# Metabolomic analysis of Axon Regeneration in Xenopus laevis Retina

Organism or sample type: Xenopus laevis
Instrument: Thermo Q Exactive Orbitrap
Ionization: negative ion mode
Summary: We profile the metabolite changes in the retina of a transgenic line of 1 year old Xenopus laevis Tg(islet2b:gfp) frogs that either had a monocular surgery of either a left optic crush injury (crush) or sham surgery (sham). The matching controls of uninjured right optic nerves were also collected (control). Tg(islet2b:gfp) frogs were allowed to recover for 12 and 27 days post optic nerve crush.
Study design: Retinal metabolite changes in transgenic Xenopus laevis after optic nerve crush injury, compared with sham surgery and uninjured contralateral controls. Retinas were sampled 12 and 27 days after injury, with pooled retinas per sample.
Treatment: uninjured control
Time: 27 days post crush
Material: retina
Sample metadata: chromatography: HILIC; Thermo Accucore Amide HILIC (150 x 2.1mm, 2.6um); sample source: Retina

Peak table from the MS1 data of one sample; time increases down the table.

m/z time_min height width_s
191.000 1.50 2.2e4 6
166.832 1.50 2.0e4 4
176.817 1.50 1.9e4 5
138.005 1.50 1.9e4 6
186.001 1.50 1.6e4 4
132.869 1.50 1.6e4 5
182.896 1.50 1.5e4 4
309.958 1.50 1.5e4 6
173.084 1.50 1.5e4 6
161.842 1.50 1.4e4 4
235.926 1.50 1.4e4 4
236.087 1.50 1.4e4 9
257.819 1.50 1.4e4 4
191.855 1.50 1.2e4 4
179.902 1.50 1.2e4 4
126.880 1.50 1.2e4 4
179.862 1.50 1.2e4 46
224.803 1.50 1.2e4 4
255.822 1.50 1.1e4 4
258.916 1.50 1.1e4 4
232.764 1.50 8.9e3 4
185.865 1.50 8.8e3 4
231.931 1.50 8.8e3 4
214.880 1.50 8.4e3 4
230.766 1.50 8.2e3 5
226.801 1.50 8.0e3 4
172.083 1.50 7.7e3 8
248.887 1.50 7.7e3 5
188.933 1.50 7.4e3 5
197.889 1.50 6.9e3 4
200.805 1.50 6.7e3 5
169.873 1.50 6.6e3 5
181.860 1.50 6.5e3 23
234.761 1.50 6.5e3 4
108.934 1.50 6.3e3 7
326.830 1.50 6.3e3 4
336.859 1.50 6.2e3 6
238.858 1.50 5.5e3 4
145.941 1.50 5.1e3 13
181.899 1.50 5.1e3 4
119.946 1.50 5.0e3 13
141.867 1.50 4.9e3 4
172.091 1.50 4.7e3 7
335.862 1.50 4.6e3 5
259.816 1.50 4.3e3 6
315.804 1.50 3.9e3 14
240.855 1.50 3.8e3 7
277.131 1.50 3.7e3 8
194.924 1.50 3.7e3 4
217.865 1.50 3.5e3 17
325.833 1.50 3.3e3 6
308.770 1.50 3.3e3 9
87.711 1.50 3.2e3 6
255.771 1.50 3.2e3 5
135.912 1.50 3.1e3 9
183.848 1.50 2.9e3 5
115.003 1.50 2.8e3 7
216.877 1.50 2.8e3 13
350.008 1.50 2.7e3 4
279.056 1.50 2.5e3 5
384.161 1.50 2.5e3 5
167.005 1.50 2.5e3 8
222.830 1.50 2.4e3 4
260.916 1.50 2.3e3 6
308.998 1.50 2.1e3 25
337.081 1.50 2.1e3 18
68.994 1.51 2.3e4 10
169.833 1.51 1.8e4 116
118.013 1.51 9.8e3 4
132.864 1.51 7.3e3 9
139.896 1.51 4.6e3 5
173.828 1.51 3.6e3 15
88.003 1.51 2.4e3 9
162.865 1.53 3.4e3 8
156.056 1.55 3.2e3 7
190.928 1.56 3.6e4 4
169.834 1.58 6.9e3 8
82.971 1.60 4.7e4 10
352.854 1.60 2.2e3 8
142.896 1.63 3.1e4 8
186.103 1.63 2.4e4 12
138.005 1.63 1.4e4 7
158.870 1.63 1.3e4 29
182.810 1.63 2.9e3 8
168.989 1.67 3.1e4 45
180.899 1.69 2.7e4 8
128.958 1.69 1.3e4 5
91.004 1.69 7.6e3 6
172.092 1.69 5.6e3 9
132.863 1.76 9.7e3 5
789.383 1.76 2.9e3 26
268.796 1.76 2.3e3 14
255.770 1.76 2.2e3 12
312.731 1.77 3.5e4 17
246.805 1.77 3.4e4 59
68.994 1.77 2.6e4 13
314.729 1.77 2.5e4 9
144.991 1.77 2.4e4 13
135.970 1.77 1.5e4 6
158.870 1.77 1.2e4 13
248.803 1.77 1.1e4 6
172.083 1.77 9.3e3 8
231.829 1.77 6.8e3 9
191.889 1.77 2.2e3 24
141.893 1.77 2.1e3 50
142.896 1.79 4.4e4 5
180.899 1.79 4.0e4 3
178.977 1.79 2.6e4 25
310.733 1.79 2.0e4 14
316.727 1.79 1.1e4 17
229.791 1.79 1.0e4 17
187.894 1.79 9.7e3 58
230.766 1.79 7.3e3 6
160.867 1.79 7.1e3 64
336.859 1.79 4.6e3 6
187.839 1.79 2.3e3 17
180.972 1.81 4.3e4 4
93.007 1.81 3.7e4 3
107.993 1.81 3.0e4 5
128.958 1.81 2.5e4 3
248.960 1.81 2.4e4 5
102.956 1.81 2.1e4 3
137.008 1.81 2.0e4 4
129.975 1.81 1.5e4 4
118.013 1.81 1.4e4 3
224.803 1.81 1.2e4 4
114.989 1.81 9.8e3 40
232.764 1.81 8.0e3 8
100.903 1.81 6.6e3 4
196.946 1.81 5.9e3 6
264.935 1.81 5.8e3 7
160.868 1.81 4.6e3 20
318.798 1.81 3.4e3 8
207.918 1.81 3.4e3 13
189.891 1.81 3.3e3 13
102.901 1.81 3.1e3 38
325.833 1.81 2.7e3 13
318.724 1.81 2.6e3 43
265.851 1.81 2.3e3 9
220.100 1.81 2.2e3 16
112.996 1.81 2.1e3 20
178.880 1.86 4.8e4 4
189.857 1.86 4.5e4 16
186.103 1.86 4.3e4 17
168.989 1.86 4.3e4 95
386.075 1.86 4.2e4 53
142.896 1.86 3.8e4 14
144.991 1.86 3.3e4 7
68.994 1.86 3.3e4 18
194.988 1.86 2.5e4 13
167.836 1.86 2.2e4 81
193.815 1.86 2.2e4 9
177.865 1.86 2.1e4 46
138.005 1.86 2.0e4 9
172.083 1.86 1.2e4 10
132.864 1.86 1.2e4 15
165.902 1.86 7.3e3 16
179.863 1.86 5.8e3 50
200.871 1.86 4.4e3 17
156.872 1.86 2.9e3 9
287.152 1.86 2.6e3 9
190.842 1.86 2.4e3 32
419.084 1.86 2.3e3 8
134.848 1.86 2.2e3 10
231.818 1.86 2.1e3 17
214.135 1.88 5.1e4 19
200.119 1.88 2.9e4 8
105.959 1.88 2.7e4 15
156.056 1.88 7.2e3 5
226.801 1.88 6.0e3 7
132.872 1.88 2.7e3 9
158.875 1.88 2.3e3 8
140.004 1.91 2.4e3 15
190.928 1.95 4.9e4 4
158.870 1.95 1.0e4 8
102.956 1.95 1.0e4 6
313.736 1.95 3.8e3 34
789.399 1.95 3.3e3 12
189.837 1.95 2.4e3 5
279.056 1.95 2.2e3 40
181.860 1.97 5.6e3 35
178.880 1.98 3.2e4 7
87.711 1.98 2.2e3 44
228.829 1.98 2.1e3 13
82.953 2.00 1.9e4 8
237.795 2.00 2.7e3 75
193.815 2.04 3.5e4 10
173.084 2.04 2.5e4 19
189.931 2.04 2.4e4 3
224.803 2.04 1.6e4 4
382.164 2.04 1.1e4 7
231.931 2.04 1.0e4 4
192.928 2.04 9.5e3 6
230.766 2.04 8.5e3 10
156.056 2.04 8.0e3 8
181.899 2.04 5.8e3 6
141.867 2.04 4.4e3 12
423.207 2.04 4.3e3 18
315.734 2.04 4.2e3 28
265.750 2.04 4.0e3 35
107.985 2.04 3.4e3 12
310.962 2.04 3.0e3 23
323.014 2.04 2.9e3 22
326.904 2.04 2.9e3 5
257.919 2.04 2.9e3 18
132.873 2.04 2.6e3 17
157.862 2.04 2.5e3 12
191.889 2.04 2.3e3 8
244.807 2.05 3.7e4 59
194.988 2.05 2.7e4 15
107.993 2.05 2.5e4 7
178.977 2.05 2.3e4 17
177.865 2.05 1.9e4 32
129.975 2.05 1.1e4 4
118.013 2.05 8.8e3 10
180.811 2.05 5.8e3 12
194.855 2.05 4.9e3 72
171.870 2.05 4.9e3 15
92.927 2.05 4.2e3 8
269.746 2.05 3.9e3 22
250.800 2.05 3.8e3 9
189.892 2.05 3.8e3 9
247.890 2.05 2.5e3 14
311.956 2.05 2.4e3 39
245.853 2.05 2.3e3 50
87.710 2.05 2.3e3 20
230.986 2.05 2.3e3 36
255.882 2.05 2.1e3 50
158.870 2.09 1.0e4 17
87.708 2.09 2.6e3 5
87.710 2.11 2.4e3 23
118.991 2.11 2.3e3 49
186.103 2.12 5.0e4 10
170.870 2.12 4.8e4 5
180.972 2.12 4.6e4 4
193.815 2.12 4.1e4 10
158.846 2.12 3.8e4 5
146.938 2.12 3.8e4 4
142.896 2.12 3.7e4 12
172.867 2.12 3.4e4 5
82.953 2.12 2.8e4 6
135.970 2.12 2.8e4 9
235.926 2.12 2.4e4 6
191.000 2.12 2.4e4 32
186.001 2.12 2.2e4 4
176.817 2.12 2.0e4 16
255.822 2.12 1.9e4 10
191.854 2.12 1.8e4 4
182.896 2.12 1.7e4 5
224.803 2.12 1.7e4 8
132.869 2.12 1.7e4 12
257.819 2.12 1.6e4 10
196.811 2.12 1.4e4 9
179.902 2.12 1.4e4 5
258.916 2.12 1.2e4 5
206.012 2.12 1.2e4 24
126.880 2.12 1.2e4 5
128.877 2.12 7.8e3 4
188.932 2.12 7.7e3 7
336.859 2.12 7.7e3 4
326.830 2.12 6.7e3 5
225.897 2.12 6.5e3 12
190.003 2.12 6.2e3 31
145.941 2.12 6.1e3 4
207.918 2.12 5.5e3 6
197.889 2.12 5.3e3 12
325.833 2.12 4.9e3 4
335.862 2.12 4.9e3 14
217.865 2.12 4.1e3 10
168.875 2.12 4.0e3 9
194.924 2.12 4.0e3 22
182.899 2.12 3.7e3 14
265.851 2.12 3.6e3 21
156.872 2.12 3.2e3 21
251.115 2.12 2.6e3 24
257.768 2.12 2.5e3 6
183.848 2.12 2.5e3 15
300.031 2.12 2.5e3 17
253.773 2.12 2.4e3 12
329.131 2.12 2.4e3 20
216.877 2.12 2.4e3 16
131.035 2.12 2.2e3 18
249.942 2.12 2.2e3 10
305.963 2.14 5.1e4 16
307.961 2.14 5.1e4 12
144.991 2.14 3.1e4 18
300.097 2.14 9.5e3 31
789.424 2.14 3.4e3 8
288.088 2.14 3.1e3 9
178.880 2.16 3.9e4 12
105.959 2.16 2.1e4 30
138.005 2.16 1.5e4 8
172.083 2.16 1.5e4 10
172.091 2.16 1.3e4 22
112.982 2.16 1.2e4 14
213.982 2.16 8.6e3 104
131.035 2.16 3.5e3 7
156.872 2.16 3.4e3 13
165.007 2.16 2.7e3 17
87.711 2.19 2.5e3 17
137.008 2.21 4.3e4 5
248.960 2.21 3.6e4 6
128.959 2.21 2.9e4 12
129.975 2.21 1.5e4 5
384.936 2.21 1.3e4 13
196.946 2.21 7.9e3 19
238.932 2.21 5.6e3 12
119.946 2.21 4.9e3 16
316.948 2.23 1.7e4 13
186.103 2.25 4.7e4 7
82.953 2.25 4.4e4 7
68.994 2.25 2.8e4 10
224.803 2.25 1.5e4 4
306.919 2.25 3.8e3 8
197.963 2.25 3.0e3 39
326.188 2.25 2.7e3 15
240.855 2.25 2.5e3 8
172.110 2.25 2.4e3 36
254.012 2.25 2.2e3 17
173.828 2.26 3.5e3 16
162.865 2.26 3.5e3 7
189.892 2.26 2.9e3 10
124.954 2.26 2.7e3 43
91.004 2.30 1.4e4 5
187.894 2.30 7.1e3 8
170.943 2.30 6.1e3 23
104.953 2.30 5.5e3 22
146.965 2.30 4.9e3 20
452.923 2.30 4.4e3 24
92.927 2.30 3.6e3 7
118.930 2.30 2.9e3 20
142.896 2.32 3.7e4 13
137.008 2.32 2.7e4 6
248.960 2.32 2.7e4 6
158.846 2.32 2.3e4 7
107.993 2.32 2.2e4 5
84.950 2.32 2.1e4 13
146.938 2.32 1.6e4 6
224.803 2.32 1.4e4 5
210.884 2.32 6.0e3 46
332.922 2.32 5.1e3 28
159.844 2.32 5.1e3 19
132.863 2.32 4.9e3 10
112.996 2.32 2.6e3 12
163.846 2.32 2.5e3 12
195.805 2.32 2.4e3 7
789.401 2.32 2.3e3 8
112.972 2.32 2.2e3 20
197.812 2.35 4.2e3 14
273.827 2.37 3.0e3 18
178.880 2.40 4.1e4 10
239.793 2.40 2.9e3 18
82.971 2.42 4.5e4 10
159.869 2.42 4.3e4 10
172.083 2.42 1.7e4 13
112.982 2.42 1.2e4 8
180.899 2.42 1.2e4 7
112.987 2.42 7.1e3 14
121.912 2.42 5.9e3 41
189.892 2.42 3.4e3 9
210.071 2.42 3.1e3 45
247.810 2.42 2.6e3 7
208.059 2.42 2.5e3 10
144.056 2.42 2.1e3 10
180.972 2.45 4.6e4 4
84.950 2.45 3.8e4 8
248.960 2.45 3.8e4 4
128.959 2.45 3.5e4 4
158.846 2.45 2.8e4 3
137.008 2.45 2.6e4 4
135.970 2.45 2.4e4 15
107.993 2.45 2.1e4 14
224.803 2.45 2.0e4 5
316.948 2.45 1.8e4 4
146.938 2.45 1.7e4 4
383.157 2.45 1.6e4 15
129.975 2.45 1.6e4 4
161.842 2.45 1.4e4 4
156.056 2.45 1.1e4 6
384.936 2.45 1.0e4 6
264.935 2.45 9.7e3 20
102.956 2.45 8.5e3 4
196.946 2.45 7.3e3 4
277.131 2.45 6.7e3 10
172.093 2.45 6.1e3 27
173.094 2.45 5.2e3 21
148.906 2.45 5.2e3 13
156.872 2.45 4.3e3 5
136.865 2.45 4.3e3 9
105.018 2.45 4.2e3 4
119.946 2.45 4.2e3 3
195.816 2.45 4.1e3 8
240.855 2.45 3.4e3 7
288.088 2.45 3.3e3 7
231.818 2.45 2.9e3 17
468.078 2.45 2.7e3 4
183.920 2.45 2.6e3 19
141.894 2.45 2.6e3 50
348.010 2.45 2.3e3 22
293.179 2.45 2.3e3 14
